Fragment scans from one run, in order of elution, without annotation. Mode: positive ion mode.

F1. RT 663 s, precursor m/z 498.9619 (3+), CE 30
mass	int
237.0756	100.0
193.0493	85.9
133.0857	38.2
149.0233	31.9
177.1120	17.7
110.0361	16.5
238.0789	10.8
221.1383	10.4
194.0525	7.7
739.4268	6.9
281.1022	5.7
612.8803	5.6
634.8923	5.4
251.6649	5.3
643.4056	5.0
739.9271	4.9
229.6512	4.5

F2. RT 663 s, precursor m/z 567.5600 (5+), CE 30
mass	int
221.1384	100.0
199.1251	64.7
560.9514	44.6
561.1505	38.9
243.1514	36.5
564.3578	36.5
229.6516	32.7
564.5558	31.6
560.7532	26.8
251.6649	26.1
265.1645	24.9
273.6773	24.2
295.6909	21.0
317.7045	15.7
283.1747	15.5
561.3519	15.5
564.1572	15.1
207.6386	14.3

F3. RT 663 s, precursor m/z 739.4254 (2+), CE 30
mass	int
237.0756	100.0
193.0494	40.8
739.4268	32.6
133.0858	30.1
110.0362	18.8
149.0233	15.5
177.1119	11.0
281.1018	10.0
238.0790	9.3
730.9137	9.2
731.4144	6.6
1224.7501	5.9
325.1282	5.5
369.1539	5.3
221.1382	5.2
721.9086	4.1

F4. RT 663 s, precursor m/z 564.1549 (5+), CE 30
mass	int
221.1385	100.0
199.1252	61.3
243.1516	40.6
229.6514	34.2
251.6644	33.7
265.0705	32.3
265.1647	26.5
270.8403	23.4
295.6907	23.3
273.6776	21.8
207.6388	19.0
317.7045	18.7
309.1905	18.4
300.1909	17.9
283.1742	17.7
353.2174	16.5
221.6404	16.1
207.0648	15.8

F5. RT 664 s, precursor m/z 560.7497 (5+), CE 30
mass	int
221.1385	100.0
199.1252	61.1
243.1514	50.0
265.1646	32.0
229.6518	31.3
251.6643	25.6
273.6774	21.7
283.1750	21.7
295.6913	19.1
270.8406	18.7
207.6387	18.3
285.5154	14.2
300.1911	13.8
309.1914	13.7
327.2014	13.7
221.6400	13.4
243.6536	12.9
353.2161	12.6

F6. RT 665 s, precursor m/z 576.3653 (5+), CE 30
mass	int
221.1385	100.0
199.1251	62.7
569.7567	51.1
243.1514	36.8
569.9559	35.3
573.1617	33.2
569.5573	33.1
251.6645	28.9
229.6519	28.8
573.3610	25.4
572.9615	23.5
570.1567	23.4
265.1646	22.6
273.6780	20.9
283.1752	18.5
300.1914	18.2
270.8400	17.0
207.6385	16.4

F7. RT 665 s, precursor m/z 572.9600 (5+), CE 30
mass	int
221.1385	100.0
199.1251	56.1
243.1517	35.0
251.6644	31.3
229.6517	26.6
265.1645	25.5
273.6778	22.9
221.6402	21.4
207.6388	18.0
353.2176	15.1
285.5146	15.0
317.7040	14.9
300.1916	14.9
305.8655	14.2
327.2010	13.8
283.1753	12.9
309.1907	12.8
295.6927	12.1

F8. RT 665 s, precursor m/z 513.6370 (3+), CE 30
mass	int
237.0756	100.0
193.0493	86.3
133.0857	44.3
149.0232	30.2
177.1119	20.5
110.0361	16.6
238.0788	10.7
221.1383	9.4
194.0526	7.9
634.8926	7.8
665.4185	6.0
761.4387	6.0
281.1016	5.5
761.9412	5.3
643.4055	5.3
635.3921	5.1
199.1249	4.5
251.6648	4.5

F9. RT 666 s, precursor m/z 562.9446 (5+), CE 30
mass	int
221.1384	100.0
199.1252	73.6
243.1516	38.2
265.1644	32.4
283.1746	18.2
309.1902	16.5
221.6404	15.9
243.6529	12.9
251.6648	12.5
327.2009	11.5
199.6267	11.5
270.8397	10.9
415.2540	10.7
371.2294	10.0
229.6522	9.4
237.0756	9.3
353.2160	8.9
212.1333	8.4

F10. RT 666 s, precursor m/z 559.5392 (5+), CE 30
mass	int
221.1384	100.0
199.1251	98.2
243.1518	50.8
265.1642	31.8
283.1749	24.0
327.2018	20.2
221.6395	19.2
199.6274	18.3
371.2282	13.9
459.2812	12.5
219.1224	12.3
415.2543	10.2
353.2180	10.1
243.6530	9.6
309.1914	9.3
273.6783	9.1
547.3326	9.0
397.2440	8.6

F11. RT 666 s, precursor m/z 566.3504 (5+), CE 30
mass	int
221.1384	100.0
199.1251	73.2
243.1515	50.2
265.1649	34.7
229.6521	22.2
251.6641	21.4
285.5154	20.2
283.1746	19.3
207.6390	18.7
199.6270	18.5
221.6403	17.3
309.1920	16.2
270.8396	14.7
300.1891	14.0
243.6525	13.6
353.2177	12.9
371.2292	12.4
327.1995	12.1

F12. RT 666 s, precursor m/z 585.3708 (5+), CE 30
mass	int
221.1384	100.0
578.5625	48.5
578.7619	40.1
243.1514	38.4
581.9670	36.6
582.1669	34.7
229.6519	29.3
251.6646	27.3
581.7681	25.7
578.3610	24.1
273.6774	22.9
265.1646	22.1
578.9623	18.8
270.8398	18.0
300.1912	17.2
283.1744	16.9
339.7177	16.6
328.7110	14.9

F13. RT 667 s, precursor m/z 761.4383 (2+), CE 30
mass	int
237.0757	100.0
193.0494	43.6
761.4398	35.4
133.0858	33.3
110.0361	24.3
149.0233	18.9
281.1019	18.3
177.1120	10.8
752.9258	10.2
238.0792	9.2
753.4285	7.7
325.1283	5.8
1268.7827	4.5
221.1384	4.3
369.1552	4.3

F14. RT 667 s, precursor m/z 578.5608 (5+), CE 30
mass	int
221.1384	100.0
199.1252	58.7
243.1516	44.5
229.6519	32.4
265.1644	28.8
207.0652	27.7
251.6646	27.0
273.6779	21.9
285.5152	19.0
207.6386	18.9
283.1745	17.6
199.6269	17.2
221.6407	16.5
309.1914	13.3
208.0683	13.1
327.2031	12.4
353.2173	12.3
270.8404	12.2

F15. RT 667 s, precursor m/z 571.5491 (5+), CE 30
mass	int
221.1385	100.0
199.1252	63.4
243.1513	39.0
265.1642	34.7
221.6399	14.9
283.1753	14.8
309.1909	13.4
327.2010	12.5
270.8400	12.0
243.6530	10.0
229.6524	9.6
371.2270	9.3
415.2554	9.0
353.2185	8.5
207.6388	8.4
251.6647	8.1
199.6268	7.8
273.6772	7.5

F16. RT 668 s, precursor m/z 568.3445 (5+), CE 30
mass	int
221.1385	100.0
199.1252	85.8
243.1510	29.0
265.1646	26.0
283.1755	21.4
327.2024	16.7
199.6264	15.0
221.6402	12.5
415.2532	12.2
251.6652	11.8
309.1905	11.5
459.2816	10.4
353.2194	10.3
679.4177	10.2
229.6521	9.9
371.2287	8.8
239.1491	8.5
219.1227	7.9

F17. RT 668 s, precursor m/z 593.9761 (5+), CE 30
mass	int
207.0651	100.0
577.2854	23.3
221.1384	15.5
590.9711	5.7
243.1514	5.3
587.5674	5.1
208.0686	5.1
590.7743	5.1
229.6519	4.9
251.6644	4.1

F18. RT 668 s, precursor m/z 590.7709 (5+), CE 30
mass	int
465.2217	100.0
221.1384	92.1
466.2286	54.2
243.1516	36.9
343.1652	31.3
251.6644	31.2
229.6519	28.8
273.6774	25.8
265.1643	22.7
464.2185	21.8
270.8398	17.7
317.7031	17.1
467.2337	17.1
295.6918	16.7
349.2100	16.3
283.1748	15.8
207.6390	14.9
353.2165	14.7

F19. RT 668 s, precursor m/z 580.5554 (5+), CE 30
mass	int
221.1384	100.0
199.1251	77.2
243.1514	40.4
265.1643	38.6
221.6394	19.8
283.1752	19.7
229.6514	17.8
309.1898	14.1
199.6266	12.6
327.2021	11.6
285.5157	10.9
256.1649	10.4
371.2278	10.0
273.6778	9.7
251.6638	9.2
415.2565	9.0
239.1485	9.0
243.6531	8.9

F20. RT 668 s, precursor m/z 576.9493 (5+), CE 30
mass	int
207.0652	100.0
221.1386	46.9
199.1252	36.1
243.1513	16.9
265.1641	12.8
283.1753	9.1
221.6402	7.4
327.2015	7.1
199.6267	6.9
309.1902	5.8
415.2548	5.5
371.2277	5.2
353.2179	4.4
459.2805	4.3

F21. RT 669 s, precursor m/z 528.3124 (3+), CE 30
mass	int
237.0757	100.0
193.0494	60.7
133.0858	35.5
149.0233	22.9
110.0361	16.3
177.1120	15.8
238.0791	11.2
665.4184	9.1
221.1385	8.5
656.9053	7.0
194.0529	5.8
281.1019	5.1
199.1252	4.6
657.4062	4.6
665.9205	4.6
783.4522	4.1

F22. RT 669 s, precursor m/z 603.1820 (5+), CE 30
mass	int
221.1384	100.0
599.5773	56.6
599.7783	55.0
596.1723	44.5
596.3730	43.7
243.1517	41.6
599.9771	31.8
251.6647	28.2
265.1644	27.9
229.6519	26.6
599.3776	26.5
207.6385	21.8
273.6780	21.3
596.5745	19.8
603.1863	17.9
595.9709	17.8
283.1748	17.7
285.5151	17.2

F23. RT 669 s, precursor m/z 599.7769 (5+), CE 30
mass	int
221.1384	100.0
243.1516	39.1
251.6646	35.2
229.6517	34.6
265.1646	26.4
273.6778	23.2
207.6383	20.9
221.6404	19.5
283.1745	17.5
300.1909	17.1
317.7044	16.3
309.1904	15.9
285.5152	15.4
295.6915	15.2
270.8408	13.6
353.2170	12.9
305.8664	12.3
397.2433	11.8

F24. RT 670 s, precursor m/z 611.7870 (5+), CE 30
mass	int
221.1384	100.0
608.3832	68.6
608.5828	60.2
604.9772	47.8
605.1786	38.4
608.1824	34.5
243.1513	33.3
608.7821	26.7
251.6646	26.1
229.6516	23.0
265.1647	22.9
604.7766	22.1
611.7877	19.1
605.3781	19.1
328.7103	17.9
295.6912	17.1
283.1749	17.1
273.6781	16.8

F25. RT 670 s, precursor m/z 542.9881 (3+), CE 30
mass	int
237.0756	100.0
193.0494	77.9
133.0857	40.8
149.0233	27.0
177.1120	18.7
238.0789	10.9
221.1383	9.0
687.4319	8.5
194.0527	7.0
687.9340	6.3
678.9185	6.1
281.1021	6.0
709.4453	5.1
124.0804	4.4
679.4189	4.4
199.1247	4.1
325.1287	4.0

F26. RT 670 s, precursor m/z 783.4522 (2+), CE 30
mass	int
237.0757	100.0
355.2631	72.0
783.4529	50.6
193.0494	47.8
281.1020	47.2
133.0858	41.2
110.0361	30.8
373.2737	29.5
149.0233	22.1
177.1122	14.7
325.1287	14.3
774.9385	11.5
775.4431	9.3
356.2669	9.2
238.0795	8.6
369.1549	8.0
357.2763	7.1
221.1375	6.3

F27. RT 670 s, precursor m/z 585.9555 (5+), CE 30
mass	int
221.1385	100.0
243.1516	39.5
265.1644	23.5
283.1751	19.9
327.2018	13.4
221.6402	12.7
309.1918	12.5
229.6516	12.4
251.6648	11.9
219.1230	9.9
243.6530	9.3
371.2271	8.2
581.9669	7.7
415.2541	7.6
679.4149	7.0
207.6387	6.7
212.1331	6.3
250.4905	6.2

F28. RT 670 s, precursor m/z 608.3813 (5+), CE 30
mass	int
221.1384	100.0
251.6647	38.9
265.0706	37.5
243.1517	36.6
229.6517	36.6
265.1645	30.3
273.6775	29.0
295.6909	24.5
285.5154	22.4
300.1908	20.3
283.1750	19.8
339.7168	16.2
320.5413	16.1
305.8664	15.6
317.7042	15.6
353.2169	15.4
314.8650	13.7
221.6402	13.7

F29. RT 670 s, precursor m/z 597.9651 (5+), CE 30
mass	int
221.1384	100.0
243.1514	41.2
265.1649	28.5
283.1750	16.0
221.6400	14.4
309.1908	13.9
229.6517	11.9
251.6654	11.2
371.2272	11.1
270.8400	10.5
207.6387	10.0
327.2010	9.8
353.2161	9.2
243.6537	9.0
256.1635	8.7
212.1332	8.6
459.2815	7.7
285.5156	7.4

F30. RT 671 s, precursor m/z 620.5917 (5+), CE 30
mass	int
221.1384	100.0
617.1882	57.2
617.3889	42.9
616.9878	41.6
243.1515	36.7
613.7825	35.8
613.9831	32.2
229.6517	31.3
617.5884	29.4
251.6645	28.0
273.6777	23.0
613.5819	22.4
265.1645	20.4
620.5925	18.4
295.6915	18.4
353.2171	15.9
614.1843	15.1
335.2172	15.0

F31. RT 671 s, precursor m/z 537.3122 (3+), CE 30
mass	int
237.0757	100.0
193.0494	64.4
133.0858	44.5
149.0233	27.2
177.1120	21.2
238.0791	10.7
221.1382	10.4
281.1022	7.8
199.1251	5.9
194.0528	5.9
243.1517	4.3
229.6523	4.1

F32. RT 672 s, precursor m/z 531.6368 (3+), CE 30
mass	int
237.0757	100.0
133.0858	53.6
193.0495	50.3
177.1120	30.0
149.0233	25.8
110.0362	25.6
221.1386	14.4
281.1017	10.7
199.1253	9.7
238.0794	9.4
124.0806	8.3
243.1519	6.2
155.0991	5.8
146.0937	5.4
194.0528	4.8
117.0909	4.5

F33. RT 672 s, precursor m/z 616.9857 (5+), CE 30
mass	int
221.1385	100.0
243.1512	37.6
265.1644	27.7
229.6516	25.0
251.6645	22.9
273.6775	21.5
283.1748	18.5
295.6910	18.3
285.5152	17.8
270.8395	17.3
221.6401	16.2
300.1917	14.2
256.1643	13.3
317.7029	12.6
320.5424	12.6
353.2167	12.1
339.7165	12.0
309.1926	12.0

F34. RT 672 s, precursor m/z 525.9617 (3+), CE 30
mass	int
237.0757	100.0
133.0858	94.2
193.0494	49.5
177.1120	47.7
110.0361	29.9
149.0233	24.5
221.1385	21.6
199.1251	19.4
124.0806	18.1
238.0793	13.0
281.1019	12.2
155.0989	11.5
146.0936	10.1
243.1516	9.3
118.0862	7.3
168.1066	6.6
117.0909	5.9
265.1639	5.8

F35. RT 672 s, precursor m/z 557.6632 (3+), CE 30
mass	int
237.0757	100.0
193.0494	84.4
133.0858	43.7
149.0233	30.2
177.1120	19.9
238.0791	10.7
709.4454	8.5
221.1384	8.2
194.0527	7.3
281.1019	6.6
709.9476	5.6
700.9309	5.5
731.4575	5.1
199.1251	5.0
251.6645	4.4
325.1285	4.4
124.0805	4.3

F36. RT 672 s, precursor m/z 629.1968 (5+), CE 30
mass	int
625.9932	100.0
221.1385	93.3
626.1934	65.9
622.5878	55.6
625.7935	51.9
622.7885	42.2
243.1515	36.2
626.3949	36.1
265.1647	27.8
622.9883	27.2
229.6514	26.3
251.6643	26.3
622.3868	25.7
629.1996	17.9
626.5924	17.7
273.6772	17.5
317.7036	17.1
283.1749	15.6

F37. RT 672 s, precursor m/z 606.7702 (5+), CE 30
mass	int
221.1386	100.0
243.1514	42.1
265.1646	27.8
221.6403	20.0
229.6525	18.7
237.0764	16.5
283.1751	16.5
602.7745	16.3
309.1899	16.1
243.6526	15.7
273.6781	12.1
327.2007	12.1
251.6638	11.3
285.5147	11.0
279.8394	10.6
353.2172	10.5
415.2552	9.3
300.1908	9.1

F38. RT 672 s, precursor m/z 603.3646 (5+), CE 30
mass	int
221.1385	100.0
243.1515	35.8
265.1644	26.6
283.1749	17.8
221.6401	15.3
229.6521	11.3
327.2021	11.2
371.2273	11.0
309.1916	10.4
251.6645	10.2
353.2175	9.5
415.2519	8.6
596.1733	7.9
250.4888	7.8
723.4404	7.8
679.4122	7.7
599.9781	7.4
397.2433	7.4

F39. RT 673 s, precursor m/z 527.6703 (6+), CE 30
mass	int
221.1386	100.0
237.0759	80.0
243.1518	33.9
265.1643	27.2
281.1026	25.4
251.6641	21.6
466.9320	20.5
472.6078	18.5
325.1292	18.5
229.6517	17.8
283.1747	17.5
309.1911	17.1
327.2020	13.7
273.6782	13.5
300.1913	12.8
452.2589	12.5
285.5155	12.5
221.6398	12.3

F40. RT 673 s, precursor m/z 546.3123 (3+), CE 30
mass	int
237.0759	100.0
133.0859	52.6
193.0496	50.9
177.1122	25.0
149.0234	22.3
221.1386	14.4
238.0793	10.3
281.1023	9.9
199.1254	9.7
124.0806	7.3
243.1518	6.0
155.0991	5.0
117.0910	4.9
265.1645	4.6
194.0530	4.4
146.0938	4.3
131.0703	4.1

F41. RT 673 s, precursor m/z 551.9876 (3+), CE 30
mass	int
237.0759	100.0
193.0496	55.5
133.0859	46.6
149.0235	23.2
177.1122	22.7
221.1385	11.7
238.0791	11.2
281.1018	10.9
199.1251	7.0
124.0807	5.4
243.1518	5.2
194.0530	4.7
709.4434	4.7
229.6521	4.2
700.9343	4.1

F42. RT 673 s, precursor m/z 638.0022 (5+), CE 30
mass	int
621.3124	100.0
221.1385	81.0
634.7979	45.2
634.9977	41.7
631.3935	32.6
243.1516	26.8
634.5954	26.7
635.2021	25.0
265.1648	22.7
229.6522	21.9
251.6648	20.9
631.5929	19.9
631.1928	18.6
283.1746	16.4
221.6404	15.1
273.6777	14.8
309.1909	14.0
635.3972	12.7

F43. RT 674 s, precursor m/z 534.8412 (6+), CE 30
mass	int
221.1386	100.0
243.1516	34.4
265.1650	26.9
229.6517	26.2
251.6641	20.0
309.1914	19.5
237.0763	19.2
273.6779	17.7
300.1920	17.1
283.1747	17.0
221.6403	15.5
327.2018	13.8
353.2168	13.8
295.6917	12.7
529.1658	12.0
397.2431	12.0
635.3884	11.9
314.8665	11.3

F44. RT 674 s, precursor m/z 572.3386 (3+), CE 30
mass	int
237.0758	100.0
193.0495	61.8
133.0858	40.7
149.0234	26.8
177.1121	18.9
238.0792	10.3
731.4586	10.0
221.1386	9.1
281.1021	7.4
731.9598	7.1
722.9446	6.0
194.0530	5.3
199.1254	5.1
229.6519	4.6
124.0806	4.6
251.6648	4.2
325.1282	4.0

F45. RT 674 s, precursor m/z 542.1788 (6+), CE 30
mass	int
237.0760	100.0
243.1516	65.2
229.6519	39.6
251.6648	38.0
265.1646	34.5
273.6788	29.5
283.1753	25.3
687.4354	22.1
327.2009	20.7
353.2178	20.2
608.3861	19.9
295.6925	19.4
285.5150	19.3
309.1909	19.2
317.7049	18.6
481.6092	17.2
487.2844	17.1
270.8403	17.0

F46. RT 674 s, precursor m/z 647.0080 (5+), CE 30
mass	int
615.2819	100.0
643.6038	95.0
643.8043	91.6
643.4041	50.0
243.1516	47.8
644.0021	45.5
640.2001	43.6
647.0107	42.4
450.2027	40.8
640.3990	33.7
229.6519	33.5
251.6645	31.0
265.1648	29.3
639.9974	24.7
273.6785	22.3
283.1747	22.2
337.1178	21.8
644.2031	20.3

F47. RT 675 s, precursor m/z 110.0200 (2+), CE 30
mass	int
67.8751	100.0
97.4261	52.0
155.2585	13.7
210.4625	12.4
58.4422	12.1

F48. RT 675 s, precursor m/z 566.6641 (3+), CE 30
mass	int
237.0757	100.0
193.0495	56.2
133.0858	45.3
177.1120	24.5
149.0233	23.7
221.1385	13.2
281.1017	11.2
238.0791	10.1
199.1253	6.6
243.1514	6.2
194.0528	4.8
124.0805	4.5
325.1278	4.5

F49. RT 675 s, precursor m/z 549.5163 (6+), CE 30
mass	int
243.1513	100.0
265.1644	66.6
251.6645	59.6
229.6517	53.0
283.1754	49.8
273.6778	48.0
285.5160	38.9
544.0112	36.7
309.1912	36.4
300.1911	36.1
543.8419	35.9
327.2002	34.7
353.2163	34.1
652.4133	31.4
371.2274	30.4
237.0766	27.7
415.2558	27.1
635.3892	26.9

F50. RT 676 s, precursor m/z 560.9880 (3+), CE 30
mass	int
133.0859	100.0
237.0759	87.4
177.1122	53.8
193.0496	44.0
149.0234	30.0
221.1386	27.1
124.0806	18.2
281.1022	17.9
199.1252	17.2
155.0990	11.0
243.1520	10.9
146.0938	10.0
238.0796	9.7
117.0910	8.5
229.6517	8.5
265.1650	7.4
175.0966	7.1
131.0702	6.9

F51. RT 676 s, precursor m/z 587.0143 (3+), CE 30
mass	int
237.0758	100.0
193.0495	60.4
133.0858	37.8
149.0234	24.3
177.1121	17.7
753.4720	11.2
238.0792	9.5
221.1385	8.5
281.1019	8.5
753.9732	6.7
744.9590	5.3
194.0530	5.0
229.6519	4.2
325.1283	4.2

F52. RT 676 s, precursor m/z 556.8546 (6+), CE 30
mass	int
237.0759	100.0
243.1518	58.6
265.1646	41.7
251.6645	37.1
229.6518	32.5
273.6777	26.4
309.1906	21.7
283.1745	20.8
353.2164	20.6
281.1019	20.0
300.1908	20.0
285.5159	18.7
295.6905	16.1
270.8394	15.7
551.3476	15.7
339.7180	15.3
591.3623	15.0
327.2013	14.6

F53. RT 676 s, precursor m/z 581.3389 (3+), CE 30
mass	int
237.0759	100.0
193.0496	50.5
133.0859	46.8
177.1122	25.4
149.0235	21.7
221.1386	12.9
281.1022	11.8
238.0792	9.5
199.1252	6.4
251.6647	5.5
243.1510	5.3
229.6520	5.0
753.4708	4.7
124.0806	4.4
325.1287	4.4
265.1652	4.3
744.9576	4.1

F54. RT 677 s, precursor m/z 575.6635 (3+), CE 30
mass	int
237.0759	100.0
133.0859	70.6
193.0496	44.6
177.1122	37.3
149.0235	22.4
221.1385	18.0
124.0807	14.0
281.1021	12.4
199.1251	11.3
238.0791	9.5
243.1516	9.2
155.0990	7.5
146.0938	7.0
265.1648	6.5
131.0702	5.8
229.6523	5.8
325.1292	4.5
175.0969	4.5

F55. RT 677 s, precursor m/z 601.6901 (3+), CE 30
mass	int
237.0758	100.0
193.0495	74.0
133.0858	43.0
149.0234	28.0
177.1121	21.4
775.4843	11.0
221.1384	10.1
238.0792	9.9
281.1021	9.4
775.9863	8.3
194.0530	6.1
199.1252	5.5
325.1288	5.1
369.1546	5.1
596.0162	4.9
229.6516	4.8
131.0702	4.2
766.9718	4.2

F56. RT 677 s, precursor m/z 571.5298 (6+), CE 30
mass	int
237.0759	100.0
243.1518	44.2
265.1649	33.6
251.6648	28.4
281.1023	26.7
273.6779	25.3
283.1752	24.0
295.6914	22.8
566.0225	20.1
353.2168	19.3
270.8404	17.7
309.1911	17.7
731.4576	17.6
531.3107	15.9
565.8565	15.0
371.2280	14.7
285.5157	13.6
314.8670	13.6

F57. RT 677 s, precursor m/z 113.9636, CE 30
mass	int
68.1794	100.0
97.4261	66.6
97.4203	27.4
105.8013	22.7
111.2910	22.1
89.4892	22.0
52.3232	19.8

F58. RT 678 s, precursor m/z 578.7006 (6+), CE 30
mass	int
243.1515	100.0
265.1645	77.9
283.1752	59.2
573.3605	51.2
251.6647	44.7
273.6778	41.4
309.1909	40.2
327.2014	37.4
573.1935	37.0
353.2176	35.6
371.2274	34.5
270.8400	32.7
295.6916	32.4
243.6534	29.1
415.2553	26.8
576.3682	26.2
397.2432	25.2
285.5160	25.1

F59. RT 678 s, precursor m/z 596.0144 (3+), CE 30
mass	int
237.0757	100.0
133.0858	53.2
193.0494	50.5
177.1120	27.6
149.0233	23.8
221.1383	14.1
281.1018	12.8
238.0791	9.4
199.1250	7.9
124.0806	7.2
155.0990	6.4
229.6517	6.0
243.1515	5.6
251.6648	5.1
325.1284	4.7
775.4843	4.5
265.1649	4.3
131.0701	4.1

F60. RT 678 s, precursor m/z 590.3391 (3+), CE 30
mass	int
237.0757	100.0
133.0857	98.8
177.1120	54.2
193.0494	45.2
221.1385	27.3
149.0233	25.1
199.1250	19.4
281.1020	15.8
124.0805	15.2
155.0989	14.0
243.1514	11.8
146.0938	10.8
238.0793	10.2
265.1644	8.9
131.0701	8.2
229.6514	7.5
175.0961	7.1
283.1742	6.5

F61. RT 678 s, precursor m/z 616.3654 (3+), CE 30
mass	int
237.0757	100.0
193.0494	59.9
133.0858	37.5
149.0233	24.0
177.1120	18.0
238.0791	13.1
221.1384	10.4
797.9991	10.0
797.4972	9.5
281.1020	8.6
194.0527	6.7
325.1285	5.0
611.0245	4.8
789.4866	4.5
229.6515	4.5
199.1251	4.4
251.6645	4.3
369.1543	4.2

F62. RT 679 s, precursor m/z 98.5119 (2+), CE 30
mass	int
81.0701	100.0
67.8599	57.3
79.0542	36.5
72.9374	19.2
87.0041	18.5
55.0547	18.3
113.9633	18.2
131.9740	13.9
57.9353	13.4
70.0655	13.3
90.9473	11.6
57.0341	9.7
53.0392	9.7
88.0043	9.2
52.3556	7.2
166.9129	6.9

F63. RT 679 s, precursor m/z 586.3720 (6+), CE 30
mass	int
462.2021	100.0
243.1514	93.3
265.1643	80.9
463.2096	53.9
281.1022	52.8
251.6649	49.8
283.1746	45.2
327.2007	42.3
531.3099	38.8
309.1907	38.3
581.3420	37.4
273.6776	34.4
325.1278	33.7
353.2171	33.7
285.5156	33.0
371.2276	31.9
753.4722	28.9
295.6900	27.4

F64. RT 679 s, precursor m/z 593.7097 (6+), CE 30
mass	int
265.1646	100.0
587.8699	67.4
590.8751	63.0
251.6644	61.5
588.0355	56.3
283.1750	52.8
353.2175	49.4
309.1907	47.7
273.6775	46.7
300.1907	42.3
588.2004	42.0
270.8399	35.6
327.2003	34.6
679.4177	34.6
295.6912	34.3
371.2292	33.3
285.5159	32.5
591.0403	31.6

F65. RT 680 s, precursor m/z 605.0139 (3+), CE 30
mass	int
133.0858	100.0
237.0758	67.5
177.1121	59.1
221.1385	30.5
193.0495	28.5
199.1252	23.2
149.0234	15.3
243.1514	13.8
155.0990	12.9
146.0937	12.0
281.1019	10.6
265.1645	8.0
283.1747	7.3
229.6517	6.9
131.0701	6.8
168.1069	6.6
251.6646	6.5
238.0791	6.0

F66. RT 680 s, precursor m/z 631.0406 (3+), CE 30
mass	int
237.0757	100.0
193.0495	53.8
133.0858	39.0
149.0234	21.5
177.1121	19.5
819.5111	13.7
221.1385	11.3
281.1020	10.0
238.0793	9.2
820.0120	8.5
625.3666	5.4
199.1250	5.0
325.1288	5.0
243.1516	4.6
251.6646	4.4
194.0530	4.4
369.1544	4.3
273.6778	4.2

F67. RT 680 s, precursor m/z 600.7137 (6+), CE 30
mass	int
265.1650	100.0
251.6649	78.9
281.1024	73.1
545.9850	65.3
596.0165	65.2
283.1749	64.5
325.1291	57.7
309.1914	56.7
353.2175	55.8
595.3743	51.0
598.0452	50.2
273.6780	48.9
270.8409	47.1
327.2006	43.0
295.6907	40.6
598.2103	40.6
595.2059	39.6
285.5159	39.5

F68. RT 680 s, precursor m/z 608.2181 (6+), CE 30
mass	int
265.1646	100.0
283.1749	99.4
605.5475	85.4
605.3826	80.9
602.5455	76.6
353.2167	62.4
309.1908	59.1
591.3595	57.0
273.6776	55.4
327.2010	51.7
251.6641	51.1
371.2284	43.8
602.7107	42.6
602.8774	42.6
300.1913	41.5
270.8392	40.1
652.4091	38.5
397.2448	38.0

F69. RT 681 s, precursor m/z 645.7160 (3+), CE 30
mass	int
237.0757	100.0
193.0494	60.3
133.0858	35.9
149.0233	22.5
177.1119	18.0
238.0790	12.1
281.1018	10.7
842.0246	10.0
221.1384	9.4
841.5233	9.2
194.0527	6.4
640.3753	6.0
325.1282	5.2
199.1249	4.7
645.7181	4.7
369.1538	4.2
640.0414	4.2
842.5266	4.2

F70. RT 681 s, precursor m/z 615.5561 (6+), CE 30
mass	int
265.1645	100.0
610.0485	89.3
612.7203	87.3
281.1022	86.1
273.6783	80.4
283.1748	79.8
610.6929	76.6
325.1285	75.1
609.8815	68.4
575.3361	68.3
309.1913	68.1
797.4971	66.6
353.2167	55.3
613.0536	53.3
327.2002	51.0
612.5602	47.9
339.7183	47.3
696.4395	45.3

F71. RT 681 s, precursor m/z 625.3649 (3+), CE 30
mass	int
133.0858	100.0
237.0756	67.1
177.1120	58.9
193.0494	40.0
221.1383	37.1
199.1251	18.8
149.0232	17.1
281.1020	13.4
146.0938	12.8
243.1515	11.6
155.0990	10.8
229.6517	10.6
265.1646	9.6
131.0702	9.1
325.1283	8.4
251.6646	7.2
168.1065	7.0
238.0795	6.5

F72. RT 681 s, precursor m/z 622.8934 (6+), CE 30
mass	int
265.1647	100.0
620.0570	64.7
617.2198	60.9
309.1913	52.7
283.1746	51.9
617.3843	49.8
620.2250	43.8
295.6902	41.7
353.2174	40.8
285.5167	40.0
273.6777	37.8
327.2010	35.7
696.4368	32.6
620.3902	29.4
317.7051	28.8
617.0497	28.4
617.5536	28.2
723.4451	26.8

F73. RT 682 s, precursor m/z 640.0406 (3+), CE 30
mass	int
237.0757	100.0
133.0857	99.4
177.1119	61.6
193.0494	50.0
221.1384	33.2
149.0233	23.9
199.1251	20.2
281.1019	17.9
243.1512	13.2
229.6516	12.2
155.0991	11.5
146.0936	11.3
238.0790	10.1
251.6645	9.7
265.1643	9.6
325.1283	9.2
841.5264	7.4
283.1740	7.2

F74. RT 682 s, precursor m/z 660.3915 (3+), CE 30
mass	int
237.0757	100.0
193.0494	51.9
177.1120	21.5
149.0233	20.9
238.0792	12.3
281.1019	11.7
221.1384	11.6
863.5370	10.0
864.0388	9.4
660.3934	7.4
655.0508	6.3
199.1252	6.1
229.6517	5.4
325.1283	5.2
251.6644	5.0
654.7165	4.8
369.1544	4.7
194.0528	4.6

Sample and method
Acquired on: Thermo Scientific Q Exactive Plus
